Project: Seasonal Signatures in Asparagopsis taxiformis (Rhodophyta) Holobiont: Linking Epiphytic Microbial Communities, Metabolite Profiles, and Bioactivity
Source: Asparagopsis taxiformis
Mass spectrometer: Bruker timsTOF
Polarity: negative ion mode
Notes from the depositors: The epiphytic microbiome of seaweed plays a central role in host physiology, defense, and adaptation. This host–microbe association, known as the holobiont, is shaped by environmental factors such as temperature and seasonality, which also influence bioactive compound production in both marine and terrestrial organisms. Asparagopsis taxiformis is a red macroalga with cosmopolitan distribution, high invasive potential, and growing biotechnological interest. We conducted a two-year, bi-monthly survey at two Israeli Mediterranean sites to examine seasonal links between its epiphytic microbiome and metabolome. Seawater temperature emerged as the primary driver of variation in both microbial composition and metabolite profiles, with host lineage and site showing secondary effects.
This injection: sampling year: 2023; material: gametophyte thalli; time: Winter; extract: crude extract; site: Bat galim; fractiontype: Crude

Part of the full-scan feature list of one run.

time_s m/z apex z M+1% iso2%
26 141.0171 4.7e5 - - -
26 146.0462 2.7e4 - - -
26 128.0354 1.9e4 - - -
26 201.9910 1.8e4 - - -
26 201.0043 1.5e4 - - -
26 160.8432 1.2e4 - - -
26 168.0332 9.7e3 - - -
26 135.0305 9.0e3 - - -
26 129.0195 6.9e3 - - -
26 114.0197 5.8e3 - - -
26 162.8407 5.8e3 - - -
26 180.8423 4.0e3 - - -
28 253.0934 8.1e5 1 10 -
28 182.8253 4.8e5 - - -
28 124.9916 4.5e5 1 2 5
28 333.0197 3.7e5 1 10 99
28 138.8754 3.2e5 - - -
28 180.8273 2.5e5 - - -
28 184.8231 2.3e5 - - -
28 136.8776 2.3e5 - - -
28 116.9726 1.1e5 - - -
28 436.9259 9.3e4 1 9 46
28 140.8727 7.6e4 - - -
28 223.0206 6.2e4 1 8 -
28 240.7841 5.6e4 - - -
28 196.8340 5.0e4 - - -
28 434.9279 4.7e4 - - -
28 242.7817 3.7e4 - - -
28 228.8979 3.7e4 - - -
28 154.9316 3.7e4 - - -
28 118.9696 3.5e4 - - -
28 198.9758 3.4e4 - - -
28 226.8999 3.4e4 - - -
28 172.9415 3.1e4 - - -
28 305.0237 3.1e4 - - -
28 194.8365 3.1e4 - - -
28 298.7426 2.7e4 - - -
28 284.7339 2.7e4 - - -
28 127.0016 2.7e4 - - -
28 238.7862 2.5e4 - - -
28 254.7929 2.5e4 - - -
28 300.7404 2.5e4 - - -
28 280.9792 2.4e4 - - -
28 156.9284 2.2e4 - - -
28 220.8787 2.1e4 - - -
28 344.6900 1.9e4 - - -
28 174.9321 1.9e4 - - -
28 691.0264 1.8e4 - - -
28 260.9446 1.8e4 - - -
28 152.8838 1.7e4 - - -
28 218.8809 1.7e4 - - -
28 258.9464 1.7e4 - - -
28 150.8870 1.7e4 - - -
28 342.6925 1.6e4 - - -
28 256.7900 1.5e4 - - -
28 256.9348 1.3e4 - - -
28 106.9808 1.1e4 - - -
28 200.9729 1.1e4 - - -
28 206.9948 1.1e4 - - -
28 302.8823 1.1e4 - - -
28 296.7449 1.0e4 - - -
28 176.9286 1.0e4 - - -
28 277.0063 1.0e4 - - -
28 110.9758 9.5e3 - - -
28 300.8840 8.8e3 - - -
28 276.8403 8.1e3 - - -
28 244.7792 8.0e3 - - -
28 152.8515 8.0e3 - - -
28 225.9158 7.5e3 - - -
28 330.8074 7.3e3 - - -
28 196.8012 7.1e3 - - -
28 284.8594 6.3e3 - - -
28 380.7455 6.2e3 - - -
28 538.8333 6.2e3 - - -
28 301.0580 6.0e3 - - -
28 540.8308 5.8e3 - - -
28 181.9664 5.7e3 - - -
28 131.0465 5.0e3 - - -
28 216.8912 4.7e3 - - -
30 216.8333 2.4e5 - - -
30 289.0703 2.2e5 1 10 31
30 262.8218 1.5e5 - - -
30 264.8198 1.4e5 - - -
30 214.8353 1.2e5 - - -
30 392.9761 9.8e4 1 10 25
30 163.8967 9.5e4 1 20 93
30 160.9221 9.4e4 - - -
30 162.9202 8.9e4 - - -
30 390.9782 7.3e4 - - -
30 347.0290 4.7e4 - - -
30 124.0075 4.2e4 - - -
30 128.8934 3.1e4 - - -
30 349.0260 3.1e4 - - -
30 243.0992 2.5e4 - - -
30 119.9471 2.5e4 - - -
30 320.7399 1.8e4 - - -
30 366.7284 1.8e4 - - -
30 371.0726 1.7e4 - - -
30 647.0772 1.7e4 - - -
30 318.7418 1.7e4 - - -
30 242.9256 1.7e4 - - -
30 244.9233 1.7e4 - - -
30 198.7990 1.3e4 - - -
30 152.0389 1.3e4 - - -
30 645.0792 1.3e4 - - -
30 154.8494 1.2e4 - - -
30 507.1943 1.2e4 - - -
30 158.9760 1.1e4 - - -
30 494.8830 9.7e3 - - -
30 130.8902 8.7e3 - - -
30 143.9916 8.6e3 - - -
30 299.0990 8.4e3 - - -
30 324.9285 8.3e3 - - -
30 121.9443 8.2e3 - - -
30 227.9136 7.7e3 - - -
30 148.9044 7.6e3 - - -
30 156.9911 7.6e3 - - -
30 200.7970 7.5e3 - - -
30 360.8405 7.5e3 - - -
30 258.8372 7.3e3 - - -
30 496.8807 7.2e3 - - -
30 146.9065 7.0e3 - - -
30 138.0231 7.0e3 - - -
30 316.7446 6.9e3 - - -
30 448.9371 6.5e3 - - -
30 256.8401 6.3e3 - - -
30 300.8339 6.3e3 - - -
30 176.9000 6.2e3 - - -
30 347.0070 6.1e3 - - -
30 102.9570 6.0e3 - - -
30 452.9298 5.8e3 - - -
30 103.0039 5.7e3 - - -
30 351.0219 5.5e3 - - -
30 238.9945 5.3e3 - - -
30 204.8969 5.3e3 - - -
30 395.1170 5.1e3 - - -
30 447.0356 5.0e3 - - -
30 209.0049 4.9e3 - - -
30 132.9472 4.8e3 - - -
30 345.0067 4.6e3 - - -
30 250.8853 4.6e3 - - -
30 145.0619 4.4e3 - - -
30 260.9814 4.3e3 - - -
30 332.8066 4.3e3 - - -
30 406.9523 3.9e3 - - -
30 244.8311 3.9e3 - - -
30 166.0182 3.9e3 - - -
32 172.8433 7.6e5 - - -
32 218.8315 6.1e5 - - -
32 146.9493 5.0e5 1 5 32
32 220.8295 5.0e5 - - -
32 170.8452 3.7e5 - - -
32 174.8412 3.7e5 - - -
32 190.8989 1.5e5 - - -
32 192.8969 1.5e5 - - -
32 238.8850 1.3e5 - - -
32 118.9542 1.3e5 - - -
32 266.8181 1.1e5 - - -
32 240.8735 4.3e4 - - -
32 118.9137 4.1e4 - - -
32 120.9116 4.1e4 - - -
32 120.9514 4.0e4 - - -
32 310.8080 2.7e4 - - -
32 283.0293 2.5e4 1 26 21
32 284.8232 2.1e4 - - -
32 417.0880 1.9e4 1 28 -
32 162.9039 1.9e4 - - -
32 194.9260 1.8e4 - - -
32 311.0517 1.7e4 - - -
32 198.8840 1.5e4 - - -
32 311.0406 1.4e4 1 24 -
32 381.0058 1.2e4 - - -
32 196.9233 1.2e4 - - -
32 286.8214 1.1e4 - - -
32 282.8254 1.1e4 - - -
32 356.9993 1.1e4 - - -
32 152.9371 1.1e4 - - -
32 196.8865 1.0e4 - - -
32 499.0906 1.0e4 - - -
32 242.8715 1.0e4 - - -
32 355.0009 1.0e4 - - -
32 258.9847 8.1e3 - - -
32 200.8807 7.6e3 - - -
32 365.0325 7.2e3 - - -
32 184.8640 7.1e3 - - -
32 393.0438 6.9e3 - - -
32 242.8335 6.7e3 - - -
32 313.0481 6.0e3 - - -
32 414.9478 5.2e3 - - -
32 438.9910 5.1e3 - - -
32 436.9933 4.5e3 - - -
32 110.9415 4.4e3 - - -
32 323.0229 4.3e3 - - -
32 412.9530 4.2e3 - - -
32 477.0974 4.1e3 - - -
34 335.0845 3.5e4 1 25 16
34 176.9813 3.4e4 1 18 49
34 228.8136 3.1e4 - - -
34 230.8114 3.1e4 - - -
34 222.9290 1.4e4 - - -
